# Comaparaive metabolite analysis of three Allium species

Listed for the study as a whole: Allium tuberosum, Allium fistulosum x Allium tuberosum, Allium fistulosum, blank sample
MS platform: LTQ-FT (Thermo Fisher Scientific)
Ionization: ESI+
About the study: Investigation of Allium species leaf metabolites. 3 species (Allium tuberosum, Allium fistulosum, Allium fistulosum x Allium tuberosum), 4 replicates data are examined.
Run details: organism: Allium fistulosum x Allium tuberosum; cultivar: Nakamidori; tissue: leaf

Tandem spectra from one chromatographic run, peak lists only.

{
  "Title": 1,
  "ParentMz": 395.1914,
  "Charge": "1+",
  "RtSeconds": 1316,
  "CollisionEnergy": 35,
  "mz_array": [216.9902, 262.9533, 266.1498, 334.1717, 337.1131, 339.2424, 341.0054, 347.1570, 348.9996, 351.6924, 358.8513, 377.0135, 379.9475, 380.8694],
  "intensity_array": [14, 27, 15, 17, 15, 13, 14, 11, 21, 16, 16, 98, 100, 60]
}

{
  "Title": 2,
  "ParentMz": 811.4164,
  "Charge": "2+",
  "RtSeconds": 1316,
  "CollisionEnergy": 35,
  "mz_array": [665.7914, 666.5779, 680.0552, 681.0692, 722.6804, 736.6096, 737.5635, 788.0678, 793.5578, 801.6422, 1065.4780, 1164.5383, 1165.4983, 1221.5232],
  "intensity_array": [7, 9, 44, 8, 12, 100, 15, 19, 5, 5, 6, 17, 10, 6]
}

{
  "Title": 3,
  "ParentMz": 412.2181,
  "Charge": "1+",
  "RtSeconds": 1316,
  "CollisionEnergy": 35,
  "mz_array": [130.0808, 209.2026, 243.0052, 283.0430, 322.3145, 325.0496, 325.9133, 337.0350, 352.0647, 381.2890, 394.1874, 396.2383, 396.9736, 403.0564],
  "intensity_array": [11, 15, 78, 100, 13, 15, 12, 54, 18, 19, 22, 69, 47, 16]
}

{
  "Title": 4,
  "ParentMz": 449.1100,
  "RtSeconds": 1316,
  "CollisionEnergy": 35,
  "mz_array": [296.1724, 363.2048, 405.0324],
  "intensity_array": [5, 13, 100]
}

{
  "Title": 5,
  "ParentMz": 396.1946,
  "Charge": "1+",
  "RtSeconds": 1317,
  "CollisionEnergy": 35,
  "mz_array": [209.1478, 295.3382, 313.0467, 317.2755, 336.7826, 339.9257, 341.2619, 363.4153, 365.1807, 368.1054, 378.1934, 379.8604, 380.8961, 381.8277],
  "intensity_array": [15, 13, 19, 9, 16, 16, 18, 10, 40, 20, 26, 43, 100, 33]
}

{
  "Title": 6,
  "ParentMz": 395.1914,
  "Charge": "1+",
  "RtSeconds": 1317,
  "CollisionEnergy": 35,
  "mz_array": [337.1260, 338.9100, 349.4217, 351.2381, 353.0878, 367.0274, 371.4546, 377.0307, 379.0910, 380.0211, 380.9110, 382.0559, 386.6820, 391.7796],
  "intensity_array": [27, 18, 18, 19, 14, 30, 14, 69, 74, 100, 73, 13, 12, 13]
}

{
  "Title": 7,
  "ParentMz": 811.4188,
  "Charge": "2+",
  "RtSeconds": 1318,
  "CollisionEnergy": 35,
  "mz_array": [666.0662, 680.1096, 680.9972, 722.3724, 723.0711, 736.5539, 737.5096, 787.9068, 788.6909, 793.5178, 1065.5035, 1164.5199, 1165.5734, 1221.5272],
  "intensity_array": [16, 49, 10, 6, 9, 100, 19, 14, 10, 8, 7, 18, 10, 6]
}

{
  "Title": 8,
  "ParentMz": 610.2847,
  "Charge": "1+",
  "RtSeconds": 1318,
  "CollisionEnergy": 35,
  "mz_array": [195.1413, 236.1549, 365.2530, 368.3298, 397.2749, 398.3605, 436.2119, 448.2309, 449.3005, 577.2554, 578.3633],
  "intensity_array": [13, 7, 11, 7, 100, 24, 15, 97, 24, 22, 8]
}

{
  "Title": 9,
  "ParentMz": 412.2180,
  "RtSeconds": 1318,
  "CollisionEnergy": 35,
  "mz_array": [209.1521, 242.9934, 283.0143, 325.0523, 326.1918, 330.9750, 343.9421, 352.1127, 353.2469, 368.0176, 381.1448, 393.9640, 395.7307, 396.9147],
  "intensity_array": [13, 47, 36, 16, 63, 10, 28, 34, 12, 42, 15, 40, 29, 100]
}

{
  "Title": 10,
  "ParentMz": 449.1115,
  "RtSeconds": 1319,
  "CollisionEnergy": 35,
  "mz_array": [195.1411, 287.1468, 296.2635, 328.0511, 363.0425, 402.7737, 405.1129, 421.0439, 430.2257, 431.2511],
  "intensity_array": [8, 7, 66, 12, 13, 5, 100, 5, 6, 11]
}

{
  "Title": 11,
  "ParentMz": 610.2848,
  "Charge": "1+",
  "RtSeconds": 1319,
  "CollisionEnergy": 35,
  "mz_array": [195.0773, 236.2046, 365.2537, 366.2879, 368.1537, 397.2784, 398.2412, 436.1887, 448.2336, 449.2546, 577.2996, 578.4387, 592.2972],
  "intensity_array": [13, 6, 8, 4, 12, 100, 23, 13, 85, 25, 20, 9, 4]
}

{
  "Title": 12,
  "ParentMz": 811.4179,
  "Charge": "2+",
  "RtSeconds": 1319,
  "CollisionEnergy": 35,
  "mz_array": [666.0626, 680.0576, 681.0413, 722.6556, 736.5744, 737.4935, 787.8387, 788.6273, 793.1414, 794.1214, 1065.5555, 1164.5717, 1165.5769, 1221.6052],
  "intensity_array": [13, 43, 10, 9, 100, 21, 10, 11, 5, 5, 6, 15, 9, 6]
}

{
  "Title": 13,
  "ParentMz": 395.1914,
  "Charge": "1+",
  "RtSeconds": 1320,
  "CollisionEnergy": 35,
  "mz_array": [214.9829, 251.2281, 277.8846, 311.2564, 337.1029, 339.1346, 350.9641, 362.9555, 366.8714, 371.7119, 377.2903, 378.9376, 379.9013, 380.9329],
  "intensity_array": [12, 9, 14, 11, 23, 17, 17, 30, 9, 14, 20, 35, 100, 59]
}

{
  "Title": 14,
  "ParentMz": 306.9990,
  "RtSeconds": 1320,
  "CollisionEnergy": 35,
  "mz_array": [156.9951, 193.1039, 215.0007, 247.0333, 261.0912, 262.8999, 265.3170, 266.1760, 277.0959, 278.9410, 279.9207, 288.3081, 289.1841, 301.0266],
  "intensity_array": [27, 46, 24, 91, 47, 58, 54, 70, 25, 100, 30, 80, 91, 33]
}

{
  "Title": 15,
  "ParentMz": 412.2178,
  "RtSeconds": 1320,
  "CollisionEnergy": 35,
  "mz_array": [283.0011, 324.9561, 326.1030, 336.9252, 343.9519, 352.0450, 367.3247, 368.0166, 381.3028, 384.0729, 393.9757, 396.1623, 397.1089, 397.8802],
  "intensity_array": [100, 31, 82, 25, 15, 29, 18, 33, 13, 13, 34, 37, 97, 16]
}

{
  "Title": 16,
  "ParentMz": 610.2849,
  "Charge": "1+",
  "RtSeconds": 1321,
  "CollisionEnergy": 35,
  "mz_array": [195.2048, 236.2308, 365.2717, 366.2851, 368.1223, 397.2600, 398.3215, 436.2867, 448.1973, 449.2037, 577.2818, 578.4000],
  "intensity_array": [17, 9, 10, 6, 12, 100, 33, 17, 97, 26, 24, 10]
}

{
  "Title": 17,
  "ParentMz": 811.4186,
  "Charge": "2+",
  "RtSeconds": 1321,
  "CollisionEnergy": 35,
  "mz_array": [665.7447, 666.5176, 680.1008, 681.0501, 722.6380, 727.7479, 736.3109, 737.0149, 787.8557, 788.6445, 793.2813, 1065.5005, 1164.5317, 1165.5518],
  "intensity_array": [13, 13, 89, 14, 24, 11, 100, 96, 17, 22, 16, 12, 30, 16]
}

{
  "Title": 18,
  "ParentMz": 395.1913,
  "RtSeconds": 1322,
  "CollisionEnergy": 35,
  "mz_array": [203.1606, 233.1135, 295.1762, 313.1906, 338.9549, 351.0443, 359.0889, 363.1515, 376.9817, 378.0871, 378.9482, 379.9052, 380.9666, 385.7463],
  "intensity_array": [6, 7, 10, 6, 17, 37, 11, 23, 44, 11, 36, 100, 38, 7]
}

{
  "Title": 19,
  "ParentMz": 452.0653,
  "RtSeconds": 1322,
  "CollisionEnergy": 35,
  "mz_array": [270.2897, 296.2074, 297.3692, 349.0151, 364.3594, 397.1679, 405.7727, 407.2168, 408.2627, 410.9651, 423.1329, 433.1179, 434.0661, 436.4873],
  "intensity_array": [11, 87, 14, 11, 12, 10, 23, 10, 14, 22, 15, 100, 36, 17]
}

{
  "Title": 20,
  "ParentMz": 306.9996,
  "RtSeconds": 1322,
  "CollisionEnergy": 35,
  "mz_array": [130.1327, 261.0726, 263.1848, 265.8229, 279.2306, 289.2122],
  "intensity_array": [6, 5, 5, 100, 6, 5]
}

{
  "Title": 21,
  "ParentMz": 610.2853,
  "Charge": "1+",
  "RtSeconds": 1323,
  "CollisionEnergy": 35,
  "mz_array": [195.1343, 236.1439, 365.2166, 366.2729, 368.1870, 397.2307, 398.2554, 436.1613, 448.2214, 449.2195, 577.3077, 578.2490],
  "intensity_array": [14, 8, 12, 4, 12, 98, 26, 15, 100, 21, 24, 6]
}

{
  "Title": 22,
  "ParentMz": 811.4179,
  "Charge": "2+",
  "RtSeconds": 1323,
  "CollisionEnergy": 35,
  "mz_array": [665.7756, 666.3900, 680.0944, 681.0121, 722.3732, 723.1048, 736.5826, 737.5778, 787.9174, 788.6702, 793.2885, 1065.4780, 1164.5249, 1165.4624],
  "intensity_array": [8, 6, 46, 10, 8, 9, 100, 19, 12, 11, 7, 9, 16, 10]
}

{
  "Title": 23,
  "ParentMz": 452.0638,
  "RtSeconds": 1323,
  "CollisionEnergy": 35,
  "mz_array": [271.3010, 296.1832, 369.9732, 370.9558, 381.0014, 392.8255, 397.2124, 405.1931, 406.0412, 408.1658, 415.3699, 416.1923, 433.2367, 434.1640],
  "intensity_array": [37, 41, 24, 29, 21, 19, 21, 44, 43, 23, 18, 30, 99, 100]
}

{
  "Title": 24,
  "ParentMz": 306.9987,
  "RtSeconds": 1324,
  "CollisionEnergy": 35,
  "mz_array": [186.9777, 192.8976, 215.0725, 216.9135, 246.9223, 249.0242, 261.0063, 263.0993, 266.0543, 279.1007, 279.9000, 289.1684, 290.2558, 292.2868],
  "intensity_array": [35, 37, 41, 36, 38, 54, 86, 29, 97, 100, 54, 94, 36, 36]
}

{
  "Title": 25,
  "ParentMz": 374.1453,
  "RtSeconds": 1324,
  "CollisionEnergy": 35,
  "mz_array": [127.0450, 145.1361, 163.9447, 188.8815, 217.0625, 234.7772, 248.0497, 249.0562, 265.9283, 302.9867, 318.0298, 320.9194, 338.8745],
  "intensity_array": [31, 5, 7, 7, 10, 8, 6, 11, 9, 7, 4, 59, 100]
}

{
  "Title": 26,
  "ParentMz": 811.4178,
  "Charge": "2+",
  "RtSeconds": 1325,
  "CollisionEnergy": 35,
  "mz_array": [666.1134, 679.7751, 680.4748, 722.6558, 736.5657, 737.5428, 787.8698, 788.6594, 793.2740, 794.1678, 1065.4677, 1164.5129, 1165.5530, 1221.5615],
  "intensity_array": [16, 27, 29, 14, 100, 19, 10, 10, 9, 6, 7, 15, 8, 8]
}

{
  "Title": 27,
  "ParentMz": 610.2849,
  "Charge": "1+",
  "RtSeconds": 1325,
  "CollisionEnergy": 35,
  "mz_array": [195.0811, 236.2372, 365.2496, 366.1746, 368.2256, 397.2750, 398.3077, 436.0739, 448.1672, 449.1993, 577.2309, 578.3068],
  "intensity_array": [11, 8, 12, 4, 11, 100, 26, 13, 98, 25, 21, 8]
}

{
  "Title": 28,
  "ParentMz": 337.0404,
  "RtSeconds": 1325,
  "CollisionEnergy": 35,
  "mz_array": [117.0477, 123.0285, 153.1115, 183.0702, 197.0580, 201.0646, 213.0431, 214.8427, 226.9337, 231.0664, 277.0113, 301.0079, 319.0615, 320.9350],
  "intensity_array": [8, 16, 7, 10, 100, 6, 16, 75, 7, 6, 11, 29, 55, 51]
}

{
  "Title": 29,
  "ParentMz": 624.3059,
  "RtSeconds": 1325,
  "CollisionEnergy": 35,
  "mz_array": [259.0458, 312.1374, 330.1396, 440.1668, 606.1451],
  "intensity_array": [14, 9, 100, 16, 4]
}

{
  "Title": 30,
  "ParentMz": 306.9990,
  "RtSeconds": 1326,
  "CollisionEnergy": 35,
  "mz_array": [193.0863, 244.2726, 246.9097, 249.0332, 260.8379, 263.0439, 265.8733, 271.2310, 277.1208, 279.0002, 280.0812, 288.2549, 289.1910, 292.0660],
  "intensity_array": [30, 21, 32, 61, 64, 81, 100, 26, 36, 33, 29, 40, 58, 46]
}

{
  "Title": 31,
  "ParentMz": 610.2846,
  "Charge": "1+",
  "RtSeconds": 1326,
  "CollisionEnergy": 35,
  "mz_array": [195.1915, 236.1771, 365.1967, 368.1281, 397.2425, 398.2280, 436.1384, 448.2625, 449.3537, 577.2888, 578.2976],
  "intensity_array": [14, 7, 12, 11, 96, 23, 13, 100, 20, 21, 9]
}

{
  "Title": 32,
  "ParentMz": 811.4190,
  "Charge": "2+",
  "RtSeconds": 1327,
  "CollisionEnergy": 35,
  "mz_array": [665.7957, 666.5580, 680.0679, 680.9752, 722.6303, 736.3012, 737.0307, 788.0637, 793.0849, 801.7983, 1065.4497, 1164.5452, 1165.5330, 1221.5679],
  "intensity_array": [11, 12, 81, 15, 16, 91, 100, 35, 14, 10, 13, 27, 16, 10]
}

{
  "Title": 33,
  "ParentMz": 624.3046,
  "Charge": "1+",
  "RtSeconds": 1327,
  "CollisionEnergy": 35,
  "mz_array": [259.1678, 294.1249, 312.1594, 330.1769, 440.1298],
  "intensity_array": [13, 5, 12, 100, 14]
}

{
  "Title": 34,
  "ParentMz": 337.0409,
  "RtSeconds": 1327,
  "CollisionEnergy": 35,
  "mz_array": [117.0865, 122.9706, 153.0941, 155.0576, 182.9414, 197.0318, 212.9892, 214.8612, 227.0236, 277.0632, 283.0194, 301.0276, 318.9939, 320.9482],
  "intensity_array": [8, 15, 6, 6, 8, 100, 11, 76, 7, 11, 6, 31, 60, 25]
}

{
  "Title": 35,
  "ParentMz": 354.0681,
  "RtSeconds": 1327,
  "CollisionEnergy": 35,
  "mz_array": [267.0584, 309.8097, 323.0036, 336.0773, 337.0713, 337.9981, 339.0262],
  "intensity_array": [7, 5, 4, 7, 5, 100, 34]
}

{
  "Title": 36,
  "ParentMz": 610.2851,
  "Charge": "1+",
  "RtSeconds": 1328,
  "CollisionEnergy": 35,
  "mz_array": [195.0902, 236.1308, 365.2542, 366.2423, 368.1943, 397.2856, 398.2837, 436.1542, 448.1549, 449.2626, 577.2829, 578.2330],
  "intensity_array": [16, 8, 11, 5, 12, 97, 24, 13, 100, 25, 23, 9]
}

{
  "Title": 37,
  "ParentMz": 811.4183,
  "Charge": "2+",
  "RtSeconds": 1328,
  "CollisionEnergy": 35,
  "mz_array": [666.0684, 679.7863, 680.4071, 681.1030, 722.6561, 736.6323, 737.5052, 787.8474, 788.6757, 793.1107, 801.6961, 1065.5315, 1164.5715, 1165.5598],
  "intensity_array": [10, 25, 20, 7, 12, 100, 14, 10, 12, 7, 7, 7, 16, 10]
}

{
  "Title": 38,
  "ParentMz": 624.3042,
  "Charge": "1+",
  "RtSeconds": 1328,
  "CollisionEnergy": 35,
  "mz_array": [259.1094, 294.1066, 312.2137, 330.2103, 440.1119, 606.2128],
  "intensity_array": [14, 5, 10, 100, 15, 5]
}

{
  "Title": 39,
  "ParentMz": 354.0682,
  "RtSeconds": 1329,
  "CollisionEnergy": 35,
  "mz_array": [266.9860, 335.7936, 337.0375, 338.0024, 339.0445],
  "intensity_array": [8, 6, 13, 100, 24]
}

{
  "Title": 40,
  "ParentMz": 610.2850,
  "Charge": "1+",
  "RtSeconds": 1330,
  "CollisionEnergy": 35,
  "mz_array": [195.0586, 236.1980, 365.2220, 366.3218, 368.1653, 397.2184, 398.3248, 436.1711, 448.2421, 449.2161, 577.3109, 578.3299],
  "intensity_array": [15, 7, 12, 4, 10, 94, 26, 15, 100, 23, 23, 10]
}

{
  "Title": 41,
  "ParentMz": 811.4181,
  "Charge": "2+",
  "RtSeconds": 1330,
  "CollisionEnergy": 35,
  "mz_array": [666.0732, 680.0865, 681.0458, 722.6032, 727.9203, 736.5597, 737.4869, 788.0832, 793.4477, 802.0829, 1065.5004, 1164.5371, 1165.6125, 1221.6001],
  "intensity_array": [11, 46, 9, 13, 6, 100, 18, 14, 10, 5, 7, 15, 10, 8]
}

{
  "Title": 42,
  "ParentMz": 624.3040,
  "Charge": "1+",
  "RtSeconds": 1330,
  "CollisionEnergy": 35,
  "mz_array": [259.1825, 294.1036, 312.2675, 330.1458, 440.2139, 606.1887],
  "intensity_array": [14, 4, 9, 100, 17, 4]
}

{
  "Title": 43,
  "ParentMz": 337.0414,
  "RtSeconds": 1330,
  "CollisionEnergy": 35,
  "mz_array": [117.0790, 123.0176, 154.9554, 183.0941, 197.0292, 213.0068, 215.1017, 227.0502, 263.0794, 277.0255, 283.0242, 300.9718, 318.9446, 320.8945],
  "intensity_array": [9, 13, 5, 8, 100, 13, 45, 6, 8, 9, 5, 26, 63, 31]
}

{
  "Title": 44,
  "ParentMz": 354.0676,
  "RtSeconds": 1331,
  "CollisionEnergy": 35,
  "mz_array": [267.1590, 293.9726, 298.0467, 335.3129, 337.9459, 338.9419],
  "intensity_array": [8, 7, 5, 6, 100, 28]
}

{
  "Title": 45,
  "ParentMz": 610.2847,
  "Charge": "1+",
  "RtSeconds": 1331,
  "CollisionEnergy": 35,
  "mz_array": [195.1125, 236.1607, 365.2458, 366.2740, 368.2234, 397.2698, 398.2935, 436.2158, 448.1694, 449.2200, 577.2997, 578.3443],
  "intensity_array": [12, 8, 11, 5, 11, 100, 27, 14, 95, 24, 25, 9]
}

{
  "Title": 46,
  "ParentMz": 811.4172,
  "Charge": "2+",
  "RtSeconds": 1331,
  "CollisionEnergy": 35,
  "mz_array": [666.0674, 680.1070, 681.0571, 722.6686, 736.6044, 737.5090, 788.0839, 793.0787, 794.0767, 801.7564, 1065.4904, 1164.5742, 1165.5297, 1221.5829],
  "intensity_array": [10, 48, 7, 12, 100, 18, 17, 7, 5, 7, 6, 17, 8, 6]
}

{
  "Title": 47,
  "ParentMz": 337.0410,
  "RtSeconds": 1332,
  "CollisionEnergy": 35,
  "mz_array": [117.0032, 123.0419, 155.0019, 183.0007, 197.0365, 213.0859, 215.0127, 227.0792, 262.9406, 276.9757, 301.0339, 319.0308, 320.9562, 322.0576],
  "intensity_array": [7, 10, 5, 7, 100, 10, 42, 5, 10, 6, 28, 64, 46, 5]
}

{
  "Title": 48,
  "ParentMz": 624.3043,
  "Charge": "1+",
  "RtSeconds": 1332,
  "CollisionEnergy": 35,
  "mz_array": [259.1882, 282.2484, 294.2036, 312.1466, 330.1682, 440.2347, 606.1938],
  "intensity_array": [14, 4, 5, 9, 100, 12, 5]
}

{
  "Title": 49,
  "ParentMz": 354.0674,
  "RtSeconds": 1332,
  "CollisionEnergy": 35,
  "mz_array": [267.1479, 294.1689, 297.9677, 336.4117, 337.9586, 338.9687],
  "intensity_array": [8, 8, 6, 5, 100, 25]
}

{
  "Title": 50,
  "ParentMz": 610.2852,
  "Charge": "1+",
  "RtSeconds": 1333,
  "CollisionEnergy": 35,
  "mz_array": [195.0853, 236.1176, 365.2377, 368.1853, 397.2685, 398.3539, 436.1530, 448.2095, 449.2758, 577.3065, 578.2491],
  "intensity_array": [12, 8, 11, 9, 100, 21, 15, 95, 23, 20, 9]
}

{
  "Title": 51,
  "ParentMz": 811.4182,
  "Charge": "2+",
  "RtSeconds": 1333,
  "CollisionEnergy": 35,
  "mz_array": [666.0453, 680.0522, 680.9979, 722.6563, 736.5909, 737.4944, 788.1605, 793.1628, 801.7480, 994.4822, 1065.4771, 1164.5647, 1165.5408, 1221.5850],
  "intensity_array": [13, 48, 9, 12, 100, 18, 18, 6, 6, 5, 6, 16, 9, 5]
}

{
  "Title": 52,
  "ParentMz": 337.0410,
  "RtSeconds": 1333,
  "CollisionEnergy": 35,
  "mz_array": [117.1013, 123.0143, 155.0714, 183.0881, 197.1106, 213.0024, 214.2155, 215.0265, 263.1034, 277.1530, 301.1018, 318.9881, 320.9701, 321.9818],
  "intensity_array": [7, 11, 6, 8, 91, 11, 10, 40, 12, 6, 28, 67, 100, 13]
}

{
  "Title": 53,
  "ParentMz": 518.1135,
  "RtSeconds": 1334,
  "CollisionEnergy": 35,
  "mz_array": [219.1821, 251.1186, 324.8682, 348.1126, 380.1219, 388.9315, 443.0174, 454.0605, 500.0911],
  "intensity_array": [29, 5, 20, 12, 9, 46, 6, 100, 7]
}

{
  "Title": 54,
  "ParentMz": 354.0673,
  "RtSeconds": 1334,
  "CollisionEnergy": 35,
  "mz_array": [267.1214, 294.0141, 298.0071, 323.1145, 336.9414, 337.9804, 339.0292],
  "intensity_array": [9, 9, 6, 5, 5, 100, 23]
}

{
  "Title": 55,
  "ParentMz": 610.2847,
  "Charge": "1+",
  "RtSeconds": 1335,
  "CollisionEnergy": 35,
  "mz_array": [195.1312, 236.2323, 365.2177, 366.2348, 368.1692, 397.2404, 398.3207, 436.1607, 448.1563, 449.2010, 577.2733, 578.2700, 592.2252],
  "intensity_array": [16, 7, 11, 5, 12, 100, 26, 14, 98, 28, 22, 9, 5]
}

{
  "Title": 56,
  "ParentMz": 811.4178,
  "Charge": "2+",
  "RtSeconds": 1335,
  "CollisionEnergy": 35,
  "mz_array": [666.1245, 679.8060, 680.5917, 722.6650, 727.9041, 736.5828, 737.5229, 787.8433, 788.5910, 793.2603, 1065.4447, 1164.5510, 1165.5981, 1221.5868],
  "intensity_array": [11, 26, 28, 12, 6, 100, 14, 10, 10, 7, 8, 17, 9, 6]
}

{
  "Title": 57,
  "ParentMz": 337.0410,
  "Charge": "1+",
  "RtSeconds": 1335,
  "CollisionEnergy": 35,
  "mz_array": [116.9676, 123.0641, 182.9595, 197.1417, 201.1122, 213.0088, 214.0760, 214.9043, 253.0839, 263.0287, 301.0704, 319.0632, 320.9530, 321.9813],
  "intensity_array": [5, 11, 7, 79, 4, 7, 7, 33, 5, 8, 18, 53, 100, 9]
}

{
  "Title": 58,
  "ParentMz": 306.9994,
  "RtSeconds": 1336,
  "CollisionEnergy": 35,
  "mz_array": [130.1163, 244.0020, 247.0723, 251.1255, 260.9862, 262.9387, 265.9611, 269.7009, 276.1230, 279.0617, 279.8474, 288.2789, 289.3072, 297.0569],
  "intensity_array": [18, 14, 13, 9, 16, 47, 100, 13, 22, 29, 19, 68, 27, 18]
}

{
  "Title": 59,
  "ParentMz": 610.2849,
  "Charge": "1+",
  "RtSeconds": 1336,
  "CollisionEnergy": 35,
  "mz_array": [195.1037, 236.1390, 365.1863, 366.3191, 368.2065, 397.2215, 398.2343, 436.1333, 448.2123, 449.2869, 577.2827, 578.3569, 592.2997],
  "intensity_array": [14, 7, 9, 5, 11, 97, 27, 12, 100, 27, 23, 11, 4]
}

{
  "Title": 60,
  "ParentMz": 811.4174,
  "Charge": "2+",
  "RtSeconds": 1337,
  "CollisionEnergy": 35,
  "mz_array": [665.7991, 666.4999, 680.0596, 681.0967, 722.3743, 723.1348, 736.2983, 736.9377, 737.5997, 788.1270, 793.1190, 1065.5020, 1164.5565, 1165.5490],
  "intensity_array": [10, 16, 88, 16, 16, 17, 100, 92, 21, 30, 13, 16, 31, 14]
}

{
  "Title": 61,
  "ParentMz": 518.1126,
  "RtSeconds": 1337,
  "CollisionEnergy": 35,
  "mz_array": [219.0837, 251.1075, 324.9933, 348.1855, 380.0256, 388.9072, 443.1014, 454.0905],
  "intensity_array": [23, 4, 19, 13, 7, 44, 4, 100]
}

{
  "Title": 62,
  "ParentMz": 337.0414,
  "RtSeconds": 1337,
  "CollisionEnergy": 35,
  "mz_array": [197.0809, 214.9677, 319.0953, 320.9506, 321.9682, 323.0420],
  "intensity_array": [8, 4, 7, 100, 12, 5]
}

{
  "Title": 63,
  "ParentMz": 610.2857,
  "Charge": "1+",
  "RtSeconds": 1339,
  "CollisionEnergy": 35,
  "mz_array": [195.1869, 236.2283, 365.2529, 366.1975, 368.2766, 397.2654, 398.3035, 436.2200, 448.2092, 449.2323, 577.3199, 578.2733],
  "intensity_array": [14, 8, 9, 4, 10, 96, 25, 13, 100, 22, 21, 9]
}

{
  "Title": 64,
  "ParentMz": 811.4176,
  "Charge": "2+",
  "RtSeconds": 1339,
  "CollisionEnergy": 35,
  "mz_array": [666.1035, 680.0693, 680.8937, 722.7518, 736.5358, 737.4774, 787.8554, 788.6154, 793.1620, 801.8066, 1065.5171, 1164.5574, 1165.5872, 1221.5421],
  "intensity_array": [12, 51, 7, 12, 100, 19, 10, 9, 5, 8, 7, 13, 9, 6]
}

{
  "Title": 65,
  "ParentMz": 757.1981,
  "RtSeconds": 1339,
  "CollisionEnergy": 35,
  "mz_array": [287.1655, 309.2175, 329.0709, 449.0006, 545.5053, 553.8343, 559.6060, 576.5056, 594.2660, 675.7161, 702.5203, 736.2656, 738.4585, 739.2890],
  "intensity_array": [100, 74, 33, 91, 21, 34, 31, 19, 51, 40, 36, 20, 56, 53]
}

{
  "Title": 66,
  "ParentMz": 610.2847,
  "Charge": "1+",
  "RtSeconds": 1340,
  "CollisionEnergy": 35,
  "mz_array": [195.1347, 236.1594, 365.2418, 366.1909, 368.1788, 397.2714, 398.3558, 434.1835, 436.2093, 448.1988, 449.2524, 577.2798, 578.2137],
  "intensity_array": [20, 8, 13, 5, 12, 100, 27, 4, 14, 99, 32, 24, 12]
}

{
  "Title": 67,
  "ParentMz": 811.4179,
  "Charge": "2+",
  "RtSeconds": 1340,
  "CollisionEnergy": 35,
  "mz_array": [665.8129, 666.5202, 680.1277, 681.0737, 722.3488, 723.2077, 736.5990, 737.6121, 788.0972, 793.5817, 1065.4868, 1164.5327, 1165.5715, 1221.6272],
  "intensity_array": [6, 8, 48, 7, 7, 8, 100, 14, 16, 6, 8, 14, 9, 6]
}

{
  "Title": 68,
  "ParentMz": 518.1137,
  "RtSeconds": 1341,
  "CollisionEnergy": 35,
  "mz_array": [217.1726, 219.1482, 235.2464, 251.0835, 324.9265, 348.0963, 380.0964, 388.8902, 397.1125, 443.0948, 454.0272],
  "intensity_array": [10, 28, 33, 7, 21, 12, 9, 42, 8, 6, 100]
}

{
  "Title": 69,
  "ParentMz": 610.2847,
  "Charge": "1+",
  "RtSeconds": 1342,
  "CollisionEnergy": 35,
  "mz_array": [195.1640, 236.2402, 365.2205, 366.3109, 368.1721, 397.2369, 398.2258, 436.2290, 448.2252, 449.1938, 577.2820, 578.3864],
  "intensity_array": [13, 7, 11, 6, 11, 92, 26, 15, 100, 24, 23, 8]
}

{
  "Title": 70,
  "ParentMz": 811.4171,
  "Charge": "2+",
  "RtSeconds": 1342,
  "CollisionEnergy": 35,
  "mz_array": [666.0360, 680.1046, 680.9959, 722.4638, 736.5658, 737.5129, 787.9449, 788.5543, 793.1966, 801.7184, 1065.4921, 1164.5188, 1165.5554, 1221.5745],
  "intensity_array": [12, 54, 11, 7, 100, 19, 8, 10, 7, 7, 8, 17, 10, 6]
}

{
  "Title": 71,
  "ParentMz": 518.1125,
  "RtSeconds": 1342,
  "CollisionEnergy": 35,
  "mz_array": [217.1593, 219.0947, 235.1942, 251.0551, 324.9749, 348.1464, 356.1414, 380.1590, 388.9058, 397.0436, 443.0225, 454.0298, 500.0425],
  "intensity_array": [19, 32, 62, 5, 21, 12, 4, 10, 48, 12, 5, 100, 4]
}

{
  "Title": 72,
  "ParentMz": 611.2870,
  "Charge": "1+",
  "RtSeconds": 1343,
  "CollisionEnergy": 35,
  "mz_array": [195.0519, 236.1015, 366.2213, 369.1628, 397.2746, 398.2480, 399.1993, 436.2195, 437.2192, 448.2278, 449.2319, 450.2142, 578.2354, 579.2995],
  "intensity_array": [12, 6, 12, 11, 46, 99, 17, 7, 14, 42, 100, 18, 36, 8]
}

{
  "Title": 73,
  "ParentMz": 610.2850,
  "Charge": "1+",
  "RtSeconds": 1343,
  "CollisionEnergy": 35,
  "mz_array": [195.1095, 236.2281, 365.3385, 368.3023, 397.2858, 398.3873, 436.1985, 448.1961, 449.3181, 577.2431, 578.3250, 592.2283],
  "intensity_array": [12, 9, 10, 9, 100, 25, 17, 97, 24, 23, 8, 5]
}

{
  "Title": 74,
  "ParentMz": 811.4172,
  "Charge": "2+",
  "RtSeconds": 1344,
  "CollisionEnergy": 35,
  "mz_array": [666.0919, 680.1150, 681.1146, 722.6699, 736.5829, 737.4857, 787.8729, 788.5597, 793.1952, 801.7640, 1065.4991, 1164.5281, 1165.5515, 1221.5906],
  "intensity_array": [14, 51, 7, 13, 100, 18, 9, 12, 7, 6, 7, 15, 11, 7]
}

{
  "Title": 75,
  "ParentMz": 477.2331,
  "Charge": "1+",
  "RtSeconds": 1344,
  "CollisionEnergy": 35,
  "mz_array": [193.1839, 211.2611, 229.0972, 315.1907, 356.1182, 395.9441, 414.5056, 431.1611, 441.0130, 453.2724, 456.9131, 459.0286, 460.5582, 467.7794],
  "intensity_array": [5, 37, 100, 17, 14, 9, 7, 4, 20, 5, 5, 57, 4, 6]
}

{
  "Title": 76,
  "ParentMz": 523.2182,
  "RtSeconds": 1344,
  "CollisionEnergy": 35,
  "mz_array": [295.0256, 354.2240, 357.1863, 360.3762, 393.9438, 458.9975, 471.5687, 476.8364, 479.1979, 487.0160, 490.9777, 504.9544, 506.5035, 508.1574],
  "intensity_array": [15, 19, 16, 17, 26, 17, 17, 33, 40, 15, 19, 100, 17, 15]
}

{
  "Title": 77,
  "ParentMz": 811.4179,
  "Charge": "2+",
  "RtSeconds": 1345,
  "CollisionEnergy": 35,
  "mz_array": [666.0936, 680.1330, 681.0583, 722.6312, 736.6374, 737.5533, 788.1184, 793.1944, 793.9179, 801.8352, 1065.4565, 1066.4269, 1164.5117, 1165.5430],
  "intensity_array": [9, 44, 7, 13, 100, 14, 18, 7, 6, 8, 7, 5, 18, 11]
}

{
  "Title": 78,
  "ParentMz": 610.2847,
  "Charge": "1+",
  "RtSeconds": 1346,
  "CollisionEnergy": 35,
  "mz_array": [195.0784, 236.1593, 365.2413, 366.2794, 368.0991, 397.2667, 398.2746, 436.1555, 448.1990, 449.1858, 577.2856, 578.2726],
  "intensity_array": [15, 8, 13, 5, 9, 95, 29, 14, 100, 23, 22, 9]
}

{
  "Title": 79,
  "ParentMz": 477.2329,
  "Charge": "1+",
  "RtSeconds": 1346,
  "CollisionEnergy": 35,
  "mz_array": [211.1369, 229.1802, 305.2990, 315.1881, 356.1682, 386.8396, 423.1793, 430.9986, 433.2296, 435.9308, 441.1094, 459.0341, 461.4478, 468.3745],
  "intensity_array": [27, 100, 6, 9, 22, 5, 13, 8, 5, 4, 31, 58, 9, 6]
}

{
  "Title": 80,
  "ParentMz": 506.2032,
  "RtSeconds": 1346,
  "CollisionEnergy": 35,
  "mz_array": [145.0731, 177.1043, 321.0983, 339.0466, 344.1162, 417.1516, 487.9572],
  "intensity_array": [7, 100, 5, 6, 79, 4, 9]
}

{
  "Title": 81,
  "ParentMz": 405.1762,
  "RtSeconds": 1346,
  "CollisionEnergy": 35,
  "mz_array": [225.2233, 243.1213],
  "intensity_array": [6, 100]
}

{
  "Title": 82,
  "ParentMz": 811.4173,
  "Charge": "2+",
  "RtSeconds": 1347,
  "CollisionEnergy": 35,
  "mz_array": [666.0070, 680.1143, 681.0405, 722.6282, 736.5749, 737.5328, 788.0613, 788.8975, 793.1142, 1065.4216, 1164.5573, 1165.5547, 1221.5465, 1222.7028],
  "intensity_array": [11, 55, 9, 14, 100, 22, 19, 6, 7, 8, 17, 10, 6, 5]
}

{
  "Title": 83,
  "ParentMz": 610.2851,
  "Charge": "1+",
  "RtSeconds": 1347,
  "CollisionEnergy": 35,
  "mz_array": [195.1599, 236.2591, 365.2731, 368.1461, 397.2613, 398.2636, 436.2864, 448.2306, 449.2432, 577.2761, 578.2602],
  "intensity_array": [15, 9, 12, 12, 98, 28, 13, 100, 25, 25, 8]
}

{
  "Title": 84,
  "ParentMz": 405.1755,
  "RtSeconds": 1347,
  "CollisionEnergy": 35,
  "mz_array": [225.0794, 243.1619],
  "intensity_array": [5, 100]
}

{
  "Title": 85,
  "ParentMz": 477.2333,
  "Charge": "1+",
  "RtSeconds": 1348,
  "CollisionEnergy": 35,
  "mz_array": [191.1454, 211.2077, 229.1837, 305.0353, 356.1766, 390.9369, 395.8722, 423.2228, 433.1291, 440.3708, 441.0146, 458.4261, 459.0911, 467.8459],
  "intensity_array": [6, 42, 100, 6, 54, 7, 7, 11, 6, 12, 31, 20, 71, 6]
}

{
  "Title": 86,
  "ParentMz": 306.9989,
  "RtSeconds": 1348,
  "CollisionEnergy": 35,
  "mz_array": [233.1510, 260.9980, 263.0143, 265.9388, 283.6997, 289.2359],
  "intensity_array": [6, 8, 5, 100, 5, 6]
}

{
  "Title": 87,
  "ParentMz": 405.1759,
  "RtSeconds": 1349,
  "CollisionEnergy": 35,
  "mz_array": [225.1708, 243.1198],
  "intensity_array": [5, 100]
}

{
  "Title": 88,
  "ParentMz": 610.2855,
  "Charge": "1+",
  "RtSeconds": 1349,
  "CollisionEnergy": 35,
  "mz_array": [195.1904, 236.1985, 365.2814, 366.3220, 368.2589, 397.2384, 398.2734, 436.1778, 448.1938, 449.1823, 577.3032, 578.3651],
  "intensity_array": [13, 7, 11, 6, 11, 90, 26, 12, 100, 27, 21, 10]
}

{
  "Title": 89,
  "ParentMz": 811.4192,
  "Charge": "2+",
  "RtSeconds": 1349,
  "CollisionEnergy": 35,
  "mz_array": [666.0757, 679.8705, 680.6302, 722.6779, 736.6098, 737.4734, 788.1609, 793.2357, 794.1334, 801.7123, 1065.5422, 1164.5564, 1165.5347, 1221.5475],
  "intensity_array": [12, 29, 29, 14, 100, 19, 18, 9, 5, 7, 6, 15, 10, 6]
}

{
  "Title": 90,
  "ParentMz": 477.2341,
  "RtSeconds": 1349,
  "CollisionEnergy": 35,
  "mz_array": [193.2249, 211.0868, 229.1061, 315.1354, 355.3596, 356.1651, 395.9276, 416.9965, 431.1379, 441.0924, 456.9715, 458.3788, 459.1269, 462.3456],
  "intensity_array": [5, 18, 100, 8, 6, 37, 5, 5, 5, 23, 7, 7, 42, 5]
}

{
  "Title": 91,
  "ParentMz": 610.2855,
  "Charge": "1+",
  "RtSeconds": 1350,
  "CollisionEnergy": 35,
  "mz_array": [195.1217, 236.1823, 365.2060, 366.3049, 368.1705, 397.2646, 398.3083, 436.0934, 437.1757, 448.2131, 449.2123, 577.2323, 578.2621],
  "intensity_array": [17, 8, 11, 5, 11, 100, 26, 14, 4, 98, 27, 21, 9]
}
